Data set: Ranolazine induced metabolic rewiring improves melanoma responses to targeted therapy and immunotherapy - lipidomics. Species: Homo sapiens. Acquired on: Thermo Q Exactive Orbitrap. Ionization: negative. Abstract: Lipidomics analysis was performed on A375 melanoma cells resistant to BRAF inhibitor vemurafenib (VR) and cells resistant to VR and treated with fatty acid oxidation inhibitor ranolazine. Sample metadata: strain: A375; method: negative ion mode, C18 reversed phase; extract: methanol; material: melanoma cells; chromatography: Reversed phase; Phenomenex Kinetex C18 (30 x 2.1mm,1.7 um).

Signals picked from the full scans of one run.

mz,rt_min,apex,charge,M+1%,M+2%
291.1454,2.25,1.1e4,-,-,-
209.1543,2.25,1.0e4,-,-,-
520.3861,2.26,1.9e4,-,-,-
399.0976,2.26,1.3e4,-,-,-
617.3131,2.26,2.3e4,-,-,-
506.3248,2.26,1.8e4,-,-,-
149.0598,2.26,1.4e4,-,-,-
571.3496,2.26,1.4e4,-,-,-
567.3768,2.27,2.2e4,-,-,-
409.2964,2.27,1.6e4,-,-,-
437.3637,2.27,1.2e4,-,-,-
357.2650,2.27,1.1e4,-,-,-
437.2671,2.28,2.8e4,-,-,-
358.2395,2.28,2.0e4,-,-,-
401.2548,2.28,1.1e4,-,-,-
492.3464,2.28,1.5e5,1,27,-
538.3519,2.28,1.2e5,1,34,-
251.2017,2.28,8.3e4,1,19,-
418.3093,2.28,1.7e4,-,-,-
299.2593,2.29,1.5e5,1,20,-
423.3121,2.29,1.4e4,-,-,-
347.2442,2.30,1.2e5,1,21,-
401.1639,2.30,7.2e4,1,24,-
168.0018,2.30,3.7e4,-,-,-
299.2018,2.30,2.8e4,-,-,-
334.2365,2.30,1.8e4,-,-,-
483.4059,2.30,1.7e4,-,-,-
487.2552,2.30,1.7e4,-,-,-
301.2023,2.30,1.6e4,-,-,-
512.1376,2.30,1.6e4,-,-,-
339.1823,2.30,1.5e4,-,-,-
137.0597,2.30,1.5e4,-,-,-
371.2442,2.30,1.5e4,-,-,-
525.3800,2.30,1.4e4,-,-,-
148.0757,2.30,1.4e4,-,-,-
169.0498,2.30,1.3e4,-,-,-
417.2500,2.30,1.3e4,-,-,-
403.2340,2.30,1.3e4,-,-,-
143.9903,2.30,1.3e4,-,-,-
381.3014,2.30,1.2e4,-,-,-
441.2503,2.30,1.2e4,-,-,-
242.1842,2.30,1.2e4,-,-,-
427.1601,2.31,7.3e4,1,31,-
129.0909,2.31,6.5e4,-,-,-
528.3099,2.31,5.5e4,1,30,-
215.1285,2.31,4.9e4,-,-,-
337.2153,2.31,3.8e4,-,-,-
540.3680,2.31,2.8e4,-,-,-
426.1637,2.31,2.1e4,-,-,-
585.3646,2.31,1.8e4,-,-,-
477.2704,2.31,1.6e4,-,-,-
385.2236,2.31,1.5e4,-,-,-
273.1711,2.31,1.3e4,-,-,-
209.1179,2.31,1.2e4,-,-,-
311.2595,2.32,8.4e4,1,23,-
463.2907,2.32,2.1e4,-,-,-
461.3491,2.32,2.1e4,-,-,-
168.9885,2.32,2.1e4,-,-,-
333.1922,2.32,1.7e4,-,-,-
470.2615,2.32,1.7e4,-,-,-
517.2657,2.32,1.4e4,-,-,-
533.2968,2.32,1.4e4,-,-,-
313.2025,2.32,1.3e4,-,-,-
383.2445,2.32,1.2e4,-,-,-
481.2997,2.32,5.6e4,-,-,-
443.3018,2.32,5.2e4,-,-,-
489.2740,2.32,2.7e4,-,-,-
541.3741,2.32,1.6e4,-,-,-
427.2336,2.32,1.4e4,-,-,-
144.1100,2.32,1.4e4,-,-,-
187.0969,2.33,7.0e4,-,-,-
459.3335,2.33,3.9e4,-,-,-
568.3629,2.33,2.8e4,-,-,-
255.2466,2.33,1.6e4,-,-,-
373.2234,2.33,1.6e4,-,-,-
253.1082,2.33,1.6e4,-,-,-
158.0895,2.33,1.3e4,-,-,-
323.2594,2.34,8.4e4,1,23,-
412.3430,2.34,4.2e4,-,-,-
687.4117,2.34,2.5e4,-,-,-
529.4475,2.34,1.6e4,-,-,-
389.2187,2.34,1.5e4,-,-,-
481.3531,2.34,1.4e4,-,-,-
447.1343,2.34,1.2e4,-,-,-
235.1338,2.34,1.1e4,-,-,-
247.1187,2.35,1.2e5,1,14,-
370.3049,2.35,1.7e4,-,-,-
241.0565,2.35,1.7e4,-,-,-
295.1900,2.35,1.7e4,-,-,-
277.2175,2.36,1.3e5,1,23,-
551.3825,2.36,3.8e4,-,-,-
225.0250,2.36,3.4e4,-,-,-
240.0585,2.36,1.8e4,-,-,-
466.2942,2.36,4.0e4,-,-,-
671.4179,2.36,2.7e4,-,-,-
734.4127,2.36,2.1e4,-,-,-
217.8779,2.36,1.7e4,-,-,-
599.3803,2.36,1.5e4,-,-,-
381.3014,2.36,1.2e4,-,-,-
219.1751,2.37,6.6e4,-,-,-
395.2442,2.37,3.8e4,-,-,-
564.3673,2.37,3.2e4,-,-,-
435.2240,2.37,1.2e4,-,-,-
349.2750,2.37,1.2e4,-,-,-
233.1029,2.38,5.8e4,-,-,-
141.0546,2.38,1.9e4,-,-,-
303.1089,2.38,1.6e4,-,-,-
182.0816,2.38,1.5e4,-,-,-
209.1179,2.38,1.3e4,-,-,-
387.2755,2.38,4.0e4,-,-,-
183.0656,2.38,2.2e4,-,-,-
169.0498,2.38,1.9e4,-,-,-
275.1141,2.38,1.9e4,-,-,-
127.0389,2.38,1.3e4,-,-,-
552.3673,2.39,2.0e4,-,-,-
166.0501,2.39,1.1e4,-,-,-
462.2995,2.39,1.3e5,1,24,-
457.3176,2.39,9.6e4,1,26,-
543.2978,2.39,5.6e4,1,43,-
708.4462,2.39,1.2e4,-,-,-
438.3699,2.40,1.6e4,-,-,-
481.3533,2.40,1.1e4,-,-,-
325.0788,2.41,4.8e4,-,-,-
461.2914,2.41,2.2e4,-,-,-
468.3781,2.41,1.3e4,-,-,-
437.2902,2.42,8.3e4,1,28,-
245.8947,2.42,5.6e4,-,-,-
265.2175,2.42,1.9e4,-,-,-
144.0445,2.42,1.5e4,-,-,-
151.0755,2.42,1.2e4,-,-,-
401.2548,2.42,1.1e4,-,-,-
503.2863,2.42,1.1e4,-,-,-
429.1080,2.42,5.9e4,1,36,-
283.2437,2.42,2.7e4,-,-,-
409.2363,2.42,2.3e4,-,-,-
328.2572,2.42,1.9e4,-,-,-
229.1807,2.42,1.5e4,-,-,-
305.1610,2.42,1.5e4,-,-,-
355.2128,2.42,1.3e4,-,-,-
311.2958,2.42,1.2e4,-,-,-
383.2082,2.42,1.2e4,-,-,-
127.0388,2.42,1.1e4,-,-,-
243.8993,2.43,1.3e5,-,-,-
294.1350,2.43,2.0e4,-,-,-
255.2466,2.43,1.7e4,-,-,-
193.0864,2.43,1.3e4,-,-,-
508.3405,2.44,2.1e4,-,-,-
568.3627,2.44,1.6e4,-,-,-
158.0894,2.44,1.2e4,-,-,-
128.0341,2.44,1.2e4,-,-,-
339.2543,2.45,1.4e4,-,-,-
463.3280,2.45,1.6e5,1,30,-
325.2750,2.45,1.5e5,1,24,-
494.3620,2.45,1.2e5,-,-,-
297.2073,2.45,1.4e4,-,-,-
433.3324,2.46,5.8e4,-,-,-
450.2993,2.46,5.4e4,-,-,-
146.0237,2.46,2.6e4,-,-,-
349.2748,2.46,2.2e4,-,-,-
333.1923,2.46,1.5e4,-,-,-
243.9530,2.47,6.3e4,-,-,-
258.9008,2.47,2.2e4,-,-,-
489.2704,2.47,1.8e4,-,-,-
391.3060,2.47,1.4e4,-,-,-
390.3126,2.48,1.4e5,-,-,-
385.2361,2.48,8.4e4,-,-,-
171.5828,2.48,3.5e4,-,-,-
388.2105,2.48,2.3e4,-,-,-
434.3359,2.49,1.8e4,-,-,-
209.9486,2.49,1.3e5,-,-,-
525.4165,2.49,2.6e4,-,-,-
548.4172,2.49,2.3e4,-,-,-
375.2933,2.50,5.2e4,-,-,-
306.1999,2.50,3.8e4,-,-,-
191.1071,2.50,3.3e4,-,-,-
367.3213,2.50,2.8e4,-,-,-
195.1384,2.50,2.6e4,-,-,-
564.3450,2.51,9.0e4,-,-,-
633.5098,2.51,8.1e4,-,-,-
655.4221,2.51,7.5e4,-,-,-
511.4368,2.51,6.8e4,-,-,-
365.2190,2.51,5.4e4,-,-,-
291.2329,2.51,4.8e4,-,-,-
306.1346,2.51,3.6e4,-,-,-
239.0921,2.51,3.0e4,-,-,-
609.5103,2.52,1.5e5,1,59,-
485.3488,2.52,8.8e4,-,-,-
227.0922,2.52,7.5e4,-,-,-
355.3221,2.52,7.4e4,-,-,-
529.4475,2.52,6.5e4,-,-,-
373.1506,2.52,5.4e4,-,-,-
525.4519,2.52,5.0e4,-,-,-
361.1873,2.52,4.3e4,-,-,-
229.0715,2.52,4.2e4,-,-,-
412.3516,2.52,3.7e4,-,-,-
303.1086,2.52,3.5e4,-,-,-
229.1807,2.52,3.4e4,-,-,-
353.2694,2.52,3.2e4,-,-,-
221.1544,2.52,2.6e4,-,-,-
239.1651,2.52,2.5e4,-,-,-
